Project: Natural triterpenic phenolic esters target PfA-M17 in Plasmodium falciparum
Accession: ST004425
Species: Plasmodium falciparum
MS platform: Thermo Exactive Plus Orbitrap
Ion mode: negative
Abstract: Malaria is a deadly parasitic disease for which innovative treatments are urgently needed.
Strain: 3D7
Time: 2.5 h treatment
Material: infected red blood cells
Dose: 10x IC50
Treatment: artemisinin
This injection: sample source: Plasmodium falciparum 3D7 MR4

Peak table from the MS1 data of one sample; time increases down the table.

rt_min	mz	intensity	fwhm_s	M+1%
10.59	352.062	5.1e5	6	11
10.60	218.138	2.3e6	4	-
10.64	282.167	5.3e5	104	-
10.65	200.165	3.9e6	5	-
10.65	218.138	2.3e6	4	-
10.66	201.024	1.1e6	150	-
10.67	313.079	6.3e5	9	11
10.71	200.165	3.5e6	5	-
10.72	451.350	4.2e5	59	-
10.73	275.201	1.2e6	74	17
10.75	323.027	3.6e6	7	10
10.75	143.034	6.0e5	6	-
10.78	200.165	3.1e6	2	-
10.79	217.001	2.1e6	15	7
10.79	429.368	7.7e5	49	-
10.80	218.138	2.3e6	8	-
10.81	233.102	2.6e6	12	-
10.81	378.186	4.8e5	92	-
10.82	200.165	3.0e6	10	-
10.85	223.019	2.4e6	43	-
10.85	217.001	2.1e6	9	-
10.85	310.168	1.1e6	87	-
10.87	185.042	2.0e6	35	-
10.87	242.175	9.7e5	71	-
10.87	312.157	3.8e5	88	-
10.88	274.201	1.1e6	121	-
10.90	390.284	9.9e5	83	-
10.90	123.021	4.9e5	72	-
10.91	177.076	3.9e6	11	-
10.91	297.186	8.7e5	74	-
10.91	214.175	7.4e5	11	-
10.94	232.118	1.8e6	28	-
10.98	218.138	2.6e6	10	-
10.98	232.118	2.0e6	4	-
10.98	172.097	1.6e6	24	-
10.99	260.112	5.2e5	50	-
11.01	173.081	2.1e6	11	-
11.01	214.185	6.1e5	11	13
11.04	223.019	2.5e6	8	-
11.07	262.165	7.7e5	39	16
11.08	177.076	3.9e6	8	-
11.09	218.138	3.4e6	7	-
11.09	232.118	2.6e6	5	-
11.09	172.097	2.1e6	7	-
11.13	362.049	9.8e5	6	12
11.13	369.020	5.6e5	7	11
11.22	223.019	2.3e6	9	-
11.22	209.058	1.7e6	13	-
11.23	232.118	3.1e6	8	-
11.24	172.097	2.8e6	9	2
11.26	209.058	1.8e6	3	-
11.26	262.128	1.0e6	32	-
11.27	185.042	1.5e6	41	-
11.29	213.037	4.1e5	45	-
11.31	113.021	4.5e5	136	-
11.31	195.032	4.0e5	6	-
11.33	209.058	2.0e6	3	-
11.36	158.118	3.7e6	3	-
11.39	209.058	2.1e6	3	10
11.41	232.118	3.6e6	19	-
11.41	199.058	3.8e5	31	-
11.42	388.269	1.5e6	33	22
11.42	228.196	1.1e6	31	16
11.42	117.055	1.0e6	27	5
11.42	373.305	8.5e5	111	22
11.42	202.107	4.9e5	32	-
11.43	209.058	2.2e6	21	-
11.43	211.055	7.4e5	65	12
11.46	215.183	3.7e6	2	-
11.53	215.183	3.7e6	3	-
11.53	158.024	1.9e6	9	10
11.53	339.038	1.8e6	9	8
11.53	237.090	7.7e5	16	11
11.55	171.065	6.5e5	7	8
11.56	128.951	4.2e5	3	-
11.57	208.074	4.6e5	44	-
11.59	116.928	2.3e6	4	-
11.62	172.900	2.0e6	2	-
11.63	174.898	2.4e6	3	-
11.65	116.928	3.7e6	6	-
11.65	130.943	2.5e6	8	-
11.65	160.935	7.0e5	8	-
11.66	172.900	3.5e6	3	-
11.66	174.898	3.4e6	3	-
11.66	114.092	1.0e6	30	7
11.66	117.928	4.5e5	7	-
11.67	129.055	3.4e6	4	-
11.67	199.000	3.7e5	5	-
11.70	346.054	3.2e6	5	13
11.71	129.055	3.4e6	5	7
11.71	211.058	5.2e5	6	-
11.74	159.065	3.0e6	7	9
11.74	218.102	1.8e6	3	10
11.74	241.068	5.5e5	6	12
11.75	294.253	1.3e6	8	18
11.76	215.183	3.0e6	5	-
11.76	219.086	1.8e6	76	-
11.76	136.076	4.7e5	8	-
11.76	173.100	3.9e5	20	-
11.77	209.058	2.1e6	4	-
11.77	202.107	5.9e5	28	-
11.79	341.315	5.3e5	6	23
11.79	122.024	4.2e5	6	-
11.81	262.128	1.1e6	26	-
11.81	276.216	6.7e5	10	15
11.81	343.039	6.2e5	5	-
11.82	277.128	6.6e5	34	-
11.86	200.165	2.8e6	26	-
11.86	228.159	7.4e5	186	16
11.86	330.227	5.2e5	7	22
11.87	158.118	3.8e6	11	-
11.87	259.021	1.4e6	5	7
11.87	209.040	3.8e5	64	-
11.91	248.032	1.1e6	6	-
11.92	185.006	1.6e6	6	6
11.92	213.037	1.2e6	6	8
11.92	124.985	7.0e5	6	-
11.92	228.995	6.5e5	4	-
11.92	206.988	3.8e5	6	-
11.96	177.076	3.7e6	2	-
11.97	197.078	3.5e6	8	-
11.97	199.021	1.3e6	2	-
12.00	199.021	1.7e6	3	6
12.00	227.053	7.2e5	5	9
12.01	212.128	9.4e5	6	12
12.02	174.084	1.2e6	29	4
12.03	270.170	7.8e5	408	-
12.05	157.086	5.3e5	214	9
12.05	181.071	5.2e5	208	-
12.06	232.118	4.0e6	31	11
12.06	216.159	1.7e6	48	-
12.07	488.234	6.7e5	5	21
12.08	260.149	1.7e6	57	16
12.08	284.222	4.0e5	8	21
12.09	159.121	4.2e5	231	-
12.10	289.212	2.7e6	78	15
12.12	240.159	1.2e6	6	13
12.12	114.092	9.7e5	34	-
12.13	345.274	6.0e5	79	19
12.14	246.133	3.9e5	118	-
12.15	303.191	6.3e5	7	14
12.16	359.290	1.1e6	9	21
12.16	299.269	7.4e5	7	20
12.16	121.029	7.2e5	7	8
12.20	150.092	4.1e5	6	-
12.21	328.248	1.2e6	8	19
12.21	285.253	7.4e5	9	16
12.21	243.170	5.0e5	9	-
12.22	356.279	4.2e5	7	22
12.23	284.258	1.0e6	8	21
12.23	272.185	4.0e5	128	-
12.24	285.217	3.7e6	6	17
12.24	321.193	3.4e6	6	17
12.24	372.310	2.5e6	6	24
12.24	373.269	2.4e6	6	20
12.24	359.253	1.4e6	7	19
12.24	320.234	1.3e6	6	19
12.24	299.232	1.0e6	7	17
12.24	315.227	7.8e5	7	14
12.24	303.227	7.2e5	7	-
12.24	327.227	6.7e5	7	18
12.24	313.212	6.4e5	6	19
12.24	206.117	6.3e5	6	13
12.24	360.237	6.3e5	8	20
12.24	387.285	6.1e5	21	25
12.24	343.258	6.0e5	32	-
12.24	318.227	5.6e5	7	23
12.24	357.274	3.8e5	66	22
12.25	290.196	1.3e6	6	15
12.25	331.222	6.7e5	8	-
12.25	335.209	5.8e5	6	20
12.25	178.123	5.5e5	6	-
12.25	342.227	4.8e5	12	21
12.25	332.243	4.4e5	7	16
12.25	499.446	4.1e5	6	30
12.26	251.050	2.5e6	26	10
12.28	201.024	5.9e5	21	14
12.29	279.081	2.0e6	25	10
12.29	307.112	5.3e5	24	15
12.30	217.002	1.5e6	24	8
12.30	219.086	1.1e6	3	-
12.30	229.055	9.2e5	21	13
12.30	185.021	9.2e5	26	-
12.30	247.173	8.0e5	35	-
12.30	257.087	6.0e5	25	-
12.31	245.033	2.1e6	24	10
12.31	273.064	1.3e6	23	13
12.31	213.073	5.3e5	36	-
12.31	183.026	3.8e5	17	-
12.33	262.164	1.7e6	38	-
12.34	152.071	4.8e5	6	-
12.36	234.133	1.9e6	68	12
12.36	194.094	4.9e5	36	-
12.37	373.305	8.3e5	32	20
12.37	389.300	4.5e5	46	26
12.39	229.191	2.4e6	50	13
12.39	201.168	6.5e5	39	-
12.39	265.167	4.7e5	43	-
12.39	131.071	4.4e5	26	-
12.41	235.117	1.6e6	157	11
